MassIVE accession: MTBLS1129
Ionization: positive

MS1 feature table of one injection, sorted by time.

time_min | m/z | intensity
7.43 | 560.372 | 4.0e3
7.44 | 538.386 | 7.9e3
7.44 | 369.185 | 6.5e3
7.44 | 308.189 | 6.5e3
7.44 | 560.379 | 3.7e3
7.44 | 326.164 | 4.9e3
7.46 | 367.194 | 7.8e4
7.46 | 373.210 | 2.4e4
7.46 | 493.318 | 1.6e4
7.46 | 435.180 | 6.3e3
7.47 | 385.167 | 2.8e4
7.47 | 311.236 | 1.5e4
7.47 | 351.218 | 8.8e3
7.47 | 293.224 | 3.8e3
7.47 | 678.509 | 3.8e3
7.48 | 518.357 | 5.3e3
7.48 | 305.247 | 1.6e4
7.48 | 480.343 | 1.0e4
7.49 | 229.142 | 4.1e3
7.49 | 217.104 | 5.6e3
7.49 | 679.420 | 4.1e3
7.50 | 343.286 | 1.0e4
7.51 | 332.334 | 1.2e4
7.51 | 319.196 | 6.4e3
7.51 | 255.945 | 5.6e3
7.52 | 256.263 | 1.3e4
7.54 | 293.179 | 7.4e3
7.54 | 219.210 | 1.9e4
7.54 | 334.204 | 1.1e4
7.54 | 255.232 | 8.0e3
7.54 | 583.324 | 5.1e3
7.55 | 237.222 | 6.4e4
7.55 | 352.177 | 2.7e4
7.55 | 311.152 | 2.2e4
7.55 | 238.222 | 9.6e3
7.55 | 318.228 | 7.6e3
7.55 | 623.315 | 5.6e3
7.56 | 719.910 | 2.3e4
7.56 | 720.047 | 6.6e3
7.56 | 368.198 | 6.0e3
7.56 | 796.534 | 4.4e3
7.56 | 735.672 | 3.9e3
7.56 | 307.128 | 3.4e4
7.56 | 455.181 | 7.2e3
7.56 | 159.076 | 4.4e3
7.56 | 377.184 | 3.9e3
7.57 | 741.404 | 1.2e4
7.58 | 733.381 | 5.0e4
7.58 | 259.170 | 2.4e4
7.58 | 717.679 | 1.5e4
7.58 | 411.178 | 1.3e4
7.58 | 872.539 | 4.2e3
7.58 | 712.453 | 3.7e3
7.58 | 358.165 | 3.7e3
7.59 | 349.211 | 7.5e4
7.59 | 269.227 | 4.9e4
7.59 | 305.562 | 3.3e4
7.59 | 327.216 | 2.5e4
7.59 | 221.154 | 2.5e4
7.59 | 782.851 | 2.1e4
7.59 | 407.256 | 1.8e4
7.59 | 669.416 | 1.7e4
7.59 | 447.248 | 1.6e4
7.59 | 235.169 | 1.5e4
7.59 | 687.389 | 1.3e4
7.59 | 813.681 | 1.2e4
7.59 | 700.491 | 8.0e3
7.59 | 605.551 | 7.8e3
7.59 | 678.505 | 6.9e3
7.59 | 469.230 | 6.7e3
7.59 | 359.166 | 6.2e3
7.59 | 666.478 | 6.1e3
7.59 | 820.512 | 6.0e3
7.59 | 794.594 | 5.1e3
7.59 | 814.567 | 4.9e3
7.59 | 713.445 | 4.3e3
7.59 | 245.227 | 4.2e3
7.59 | 836.611 | 4.0e3
7.59 | 203.179 | 4.0e3
7.59 | 808.873 | 3.9e3
7.59 | 417.199 | 3.9e3
7.59 | 802.539 | 3.9e3
7.59 | 223.170 | 3.9e3
7.59 | 115.054 | 3.7e3
7.59 | 703.847 | 3.6e3
7.59 | 118.064 | 1.6e4
7.59 | 744.577 | 1.3e4
7.59 | 850.553 | 1.0e4
7.59 | 627.533 | 9.8e3
7.59 | 812.609 | 9.0e3
7.59 | 746.597 | 8.4e3
7.59 | 207.136 | 7.4e3
7.59 | 603.533 | 7.3e3
7.59 | 792.582 | 6.4e3
7.59 | 128.061 | 3.9e3
7.59 | 769.577 | 3.7e3
7.60 | 270.279 | 3.1e4
7.60 | 365.162 | 6.1e3
7.60 | 343.787 | 4.7e3
7.61 | 480.344 | 2.4e4
7.61 | 502.326 | 5.5e3
7.61 | 715.392 | 1.7e4
7.62 | 313.272 | 1.6e4
7.62 | 740.492 | 5.7e3
7.62 | 283.282 | 4.9e3
7.62 | 185.117 | 3.8e3
7.62 | 425.286 | 7.8e3
7.62 | 229.139 | 4.1e3
7.65 | 229.142 | 4.3e3
7.65 | 354.286 | 4.5e3
7.66 | 368.426 | 5.3e4
7.66 | 369.209 | 9.3e3
7.67 | 387.182 | 1.4e4
7.67 | 375.226 | 8.6e3
7.68 | 376.319 | 9.6e3
7.68 | 774.542 | 6.0e3
7.69 | 319.195 | 3.4e4
7.69 | 281.247 | 2.6e4
7.69 | 846.531 | 1.6e4
7.69 | 794.511 | 9.1e3
7.69 | 344.242 | 9.1e3
7.69 | 175.146 | 6.2e3
7.69 | 824.551 | 6.0e3
7.69 | 189.164 | 5.4e3
7.69 | 896.534 | 4.9e3
7.69 | 161.133 | 4.7e3
7.69 | 495.246 | 4.4e3
7.69 | 163.148 | 4.2e3
7.69 | 362.244 | 3.9e3
7.69 | 799.542 | 3.7e3
7.69 | 807.570 | 5.4e4
7.69 | 782.851 | 4.7e4
7.69 | 766.565 | 3.7e4
7.69 | 854.565 | 3.0e4
7.69 | 850.552 | 2.6e4
7.69 | 768.577 | 2.4e4
7.69 | 856.577 | 2.3e4
7.69 | 325.212 | 1.7e4
7.69 | 835.663 | 1.7e4
7.69 | 872.538 | 1.3e4
7.69 | 812.556 | 1.2e4
7.69 | 808.873 | 1.2e4
7.69 | 725.830 | 1.2e4
7.69 | 740.534 | 1.1e4
7.69 | 707.374 | 1.1e4
7.69 | 723.497 | 1.0e4
7.69 | 816.583 | 1.0e4
7.69 | 666.479 | 9.9e3
7.69 | 792.569 | 9.9e3
7.69 | 804.839 | 9.8e3
7.69 | 639.389 | 9.5e3
7.69 | 898.552 | 9.1e3
7.69 | 469.231 | 8.8e3
7.69 | 749.526 | 8.6e3
7.69 | 360.221 | 8.6e3
7.69 | 802.534 | 8.6e3
7.69 | 876.566 | 8.5e3
7.69 | 814.569 | 8.5e3
7.69 | 335.162 | 7.2e3
7.69 | 793.552 | 6.8e3
7.69 | 393.198 | 6.5e3
7.69 | 745.482 | 6.3e3
7.69 | 577.519 | 5.8e3
7.69 | 303.217 | 4.9e3
7.69 | 783.073 | 4.6e3
7.69 | 764.544 | 4.5e3
7.69 | 193.159 | 4.4e3
7.69 | 778.819 | 4.1e3
7.69 | 182.962 | 4.0e3
7.69 | 719.457 | 4.0e3
7.69 | 179.141 | 4.0e3
7.69 | 844.529 | 3.7e3
7.70 | 361.233 | 1.2e4
7.70 | 700.488 | 1.2e4
7.70 | 848.541 | 6.8e3
7.70 | 301.075 | 6.7e3
7.70 | 341.160 | 6.1e3
7.70 | 437.195 | 4.2e3
7.70 | 494.317 | 6.7e3
7.71 | 546.486 | 6.2e3
7.71 | 247.241 | 3.7e3
7.72 | 357.299 | 1.4e4
7.72 | 538.342 | 6.2e3
7.72 | 339.289 | 2.9e4
7.72 | 265.253 | 1.1e4
7.73 | 198.185 | 5.9e4
7.73 | 353.265 | 4.6e3
7.74 | 313.273 | 5.9e4
7.74 | 415.234 | 6.1e3
7.75 | 792.568 | 5.5e3
7.77 | 863.509 | 4.2e3
7.79 | 510.355 | 1.9e4
7.79 | 217.101 | 4.6e3
7.80 | 282.222 | 7.0e4
7.80 | 210.128 | 4.3e3
7.80 | 574.385 | 1.3e4
7.81 | 552.401 | 2.7e4
7.81 | 279.092 | 2.1e4
7.81 | 331.262 | 5.2e3
7.81 | 383.278 | 4.8e3
7.82 | 354.283 | 6.1e3
7.82 | 375.226 | 4.8e3
7.82 | 194.153 | 1.5e4
7.83 | 339.291 | 7.7e4
7.83 | 357.299 | 4.7e4
7.83 | 265.253 | 3.2e4
7.83 | 441.253 | 1.3e4
7.83 | 100.956 | 5.7e3
7.83 | 362.237 | 3.8e3
7.83 | 280.098 | 3.7e3
7.83 | 713.445 | 3.6e3
7.83 | 379.282 | 3.6e4
7.83 | 536.370 | 1.1e4
7.83 | 247.241 | 1.0e4
7.84 | 745.594 | 4.8e3
7.84 | 558.350 | 4.1e3
7.84 | 794.592 | 4.1e3
7.85 | 91.505 | 1.2e4
7.85 | 578.416 | 1.0e4
7.85 | 750.535 | 4.5e3
7.85 | 307.264 | 4.3e4
7.85 | 363.182 | 2.4e4
7.85 | 165.990 | 8.8e3
7.85 | 351.228 | 6.8e3
7.85 | 345.210 | 4.3e3
7.86 | 512.502 | 1.9e4
7.86 | 98.961 | 1.4e4
7.86 | 229.142 | 5.4e3
7.87 | 539.351 | 7.4e3
7.88 | 748.525 | 1.8e4
7.88 | 559.130 | 1.1e4
7.88 | 371.100 | 7.4e3
7.88 | 539.346 | 6.9e3
7.88 | 355.068 | 6.2e3
7.88 | 100.510 | 4.2e3
7.89 | 400.304 | 4.3e3
7.90 | 90.507 | 3.4e4
7.90 | 698.528 | 2.8e4
7.90 | 99.513 | 9.7e3
7.90 | 893.557 | 4.4e3
7.91 | 445.335 | 4.2e3
7.91 | 478.326 | 3.8e3
7.91 | 359.238 | 3.7e3
7.91 | 867.541 | 1.2e4
7.92 | 140.995 | 1.3e4
7.92 | 141.984 | 3.7e4
7.92 | 676.547 | 3.0e4
7.92 | 434.275 | 5.9e3
7.92 | 229.139 | 5.4e3
7.92 | 794.509 | 4.2e3
7.93 | 474.267 | 7.3e3
7.93 | 147.930 | 4.2e3
7.93 | 118.122 | 1.0e4
7.93 | 836.662 | 3.7e3
7.94 | 433.270 | 2.7e4
7.94 | 744.562 | 1.3e4
7.94 | 565.366 | 8.2e3
7.94 | 473.264 | 3.7e4
7.94 | 428.335 | 6.9e3
7.94 | 699.532 | 4.7e3
7.95 | 740.525 | 7.3e3
7.95 | 145.954 | 4.7e3
7.95 | 421.271 | 3.9e3
7.96 | 143.959 | 9.0e3
7.96 | 472.363 | 5.8e3
7.96 | 111.020 | 5.4e3
7.96 | 217.104 | 6.0e3
7.98 | 538.331 | 1.4e4
7.98 | 186.981 | 6.4e3
7.98 | 494.589 | 6.2e3
7.98 | 322.346 | 4.4e3
7.98 | 166.106 | 4.3e3
7.99 | 184.985 | 1.7e4
7.99 | 229.139 | 6.3e3
7.99 | 217.107 | 5.5e3
7.99 | 354.283 | 5.8e3
8.00 | 794.597 | 4.1e3
8.01 | 125.987 | 2.6e4
8.01 | 332.334 | 1.1e4
8.01 | 280.098 | 7.0e3
8.01 | 310.311 | 6.5e3
8.01 | 488.357 | 3.4e4
8.01 | 333.277 | 8.8e3
8.01 | 389.199 | 6.8e3
8.02 | 520.374 | 5.0e4
8.02 | 542.357 | 1.5e4
8.02 | 760.866 | 8.7e3
8.02 | 377.242 | 4.4e3
8.03 | 338.342 | 6.8e4
8.03 | 518.355 | 6.7e3
8.03 | 702.560 | 2.6e4
8.03 | 184.073 | 1.9e4
8.04 | 422.301 | 4.3e3
8.05 | 560.408 | 5.4e3
8.06 | 701.558 | 7.2e4
8.06 | 706.592 | 2.6e4
8.06 | 745.564 | 5.7e3
8.06 | 359.243 | 5.2e3
8.08 | 812.607 | 7.2e3
8.08 | 461.263 | 5.2e3
8.09 | 395.219 | 2.9e4
8.10 | 540.534 | 1.2e4
8.10 | 339.288 | 9.4e3
8.10 | 915.541 | 6.9e3
8.10 | 236.073 | 4.8e3
8.10 | 836.609 | 4.6e3
8.10 | 890.528 | 5.6e3
8.11 | 118.065 | 7.6e3
8.13 | 546.391 | 4.7e3
8.14 | 889.526 | 1.3e4
8.14 | 339.182 | 1.2e4
8.14 | 770.501 | 9.0e3
8.14 | 483.244 | 4.5e3
8.14 | 509.272 | 4.0e3
8.15 | 804.839 | 6.4e4
8.15 | 828.550 | 5.6e4
8.15 | 740.523 | 4.8e4
8.15 | 754.533 | 4.7e4
8.15 | 856.578 | 4.6e4
8.15 | 493.312 | 4.1e4
8.15 | 834.598 | 3.6e4
8.15 | 768.576 | 3.2e4
8.15 | 814.570 | 3.2e4
8.15 | 830.861 | 2.8e4
8.15 | 872.538 | 2.8e4
8.15 | 820.523 | 2.4e4
8.15 | 792.566 | 2.4e4
8.15 | 850.551 | 2.4e4
8.15 | 808.873 | 2.3e4
8.15 | 495.246 | 2.3e4
8.15 | 790.564 | 2.2e4
8.15 | 744.562 | 2.0e4
8.15 | 625.391 | 2.0e4
8.15 | 783.074 | 1.9e4
8.15 | 745.477 | 1.8e4
8.15 | 846.535 | 1.6e4
8.15 | 898.550 | 1.6e4
8.15 | 798.539 | 1.6e4
8.15 | 835.662 | 1.5e4
8.15 | 771.499 | 1.3e4
8.15 | 805.065 | 1.0e4
8.15 | 725.830 | 9.1e3
8.15 | 794.587 | 9.0e3
8.15 | 818.599 | 8.5e3
8.15 | 840.586 | 7.6e3
8.15 | 714.507 | 7.4e3
8.15 | 876.567 | 6.8e3
8.15 | 700.494 | 4.9e3
8.15 | 764.547 | 4.9e3
8.15 | 599.504 | 4.5e3
8.15 | 824.552 | 4.5e3
8.15 | 743.543 | 4.4e3
8.15 | 341.179 | 4.4e3
8.15 | 813.556 | 4.0e3
8.15 | 670.421 | 3.9e3
8.15 | 537.339 | 3.6e4
8.15 | 449.287 | 3.3e4
8.15 | 581.366 | 2.9e4
8.15 | 380.208 | 1.8e4
8.15 | 265.253 | 1.8e4
8.15 | 816.582 | 1.2e4
8.15 | 413.266 | 1.0e4
8.15 | 437.199 | 9.1e3
8.15 | 668.494 | 4.4e3
8.16 | 625.518 | 6.1e3
8.16 | 713.445 | 5.0e3
8.17 | 707.594 | 4.6e3
8.18 | 220.026 | 4.0e3
8.19 | 236.070 | 5.0e3
8.19 | 731.540 | 6.0e3
8.20 | 835.601 | 6.8e3
8.20 | 681.575 | 4.6e3
8.20 | 393.238 | 3.7e3
8.20 | 197.172 | 2.0e4
8.20 | 220.023 | 4.0e3
8.20 | 425.215 | 3.7e3
8.21 | 383.204 | 7.4e3
8.21 | 770.571 | 4.8e3
8.21 | 310.309 | 7.0e4
8.21 | 719.542 | 3.9e3
8.22 | 415.220 | 6.3e3
8.22 | 651.566 | 5.4e3
8.22 | 351.290 | 4.1e3
8.22 | 745.562 | 5.4e3
8.23 | 284.295 | 2.7e4
8.23 | 473.298 | 1.6e4
8.23 | 718.540 | 1.1e4
8.23 | 451.317 | 1.6e4
8.24 | 719.627 | 1.2e4
8.25 | 357.136 | 7.3e3
8.26 | 236.073 | 5.4e3
8.26 | 217.107 | 5.0e3
8.27 | 445.332 | 3.7e3
8.28 | 354.286 | 7.7e3
8.28 | 767.570 | 8.6e3
8.28 | 487.280 | 6.0e3
8.29 | 494.565 | 7.7e3
8.29 | 445.336 | 3.8e3
8.29 | 336.324 | 1.0e4
8.30 | 359.241 | 5.4e3
